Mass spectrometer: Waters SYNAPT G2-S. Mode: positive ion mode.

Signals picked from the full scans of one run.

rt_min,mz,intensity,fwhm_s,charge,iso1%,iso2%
9.50,399.251,4.3e3,58,-,-,-
9.51,744.452,1.0e4,63,-,-,-
9.51,893.545,9.9e3,67,-,-,-
9.51,1001.524,7.4e3,45,-,-,-
9.51,732.447,6.5e3,68,-,-,-
9.51,174.128,6.4e3,53,-,-,-
9.51,1045.551,5.6e3,39,-,-,-
9.51,660.027,5.4e3,65,-,-,-
9.51,737.366,5.4e3,49,-,-,-
9.51,634.344,5.0e3,61,-,-,-
9.51,1089.611,5.0e3,62,1,78,-
9.51,721.506,4.9e3,44,-,-,-
9.51,515.392,4.8e3,55,-,-,-
9.51,1180.903,4.1e3,5,1,74,-
9.51,727.460,3.7e3,32,-,-,-
9.51,305.157,3.7e3,56,-,-,-
9.53,362.974,3.0e4,64,-,-,-
9.53,937.571,8.2e3,68,1,38,-
9.53,678.370,6.4e3,59,-,-,-
9.53,881.617,4.5e3,10,-,-,-
9.53,1061.561,4.1e3,61,1,73,-
9.53,850.522,3.5e3,60,-,-,-
9.55,765.418,1.8e4,60,-,-,-
9.55,619.861,7.1e3,59,1,33,-
9.55,633.454,6.1e3,53,-,-,-
9.55,399.308,5.7e3,58,-,-,-
9.55,612.376,5.7e3,26,-,-,-
9.55,648.440,3.9e3,20,-,-,-
9.55,1025.624,3.8e3,60,-,-,-
9.55,706.385,3.6e3,57,-,-,-
9.55,636.348,3.5e3,32,-,-,-
9.55,730.570,3.3e3,29,-,-,-
9.56,700.426,1.0e4,55,-,-,-
9.56,678.480,6.1e3,55,-,-,-
9.56,973.508,4.9e3,58,-,-,-
9.56,920.557,3.9e3,56,-,-,-
9.56,661.022,3.4e3,60,-,-,-
9.58,358.980,3.7e5,64,-,-,-
9.58,657.029,7.1e4,64,-,-,-
9.58,957.497,8.4e3,44,1,49,28
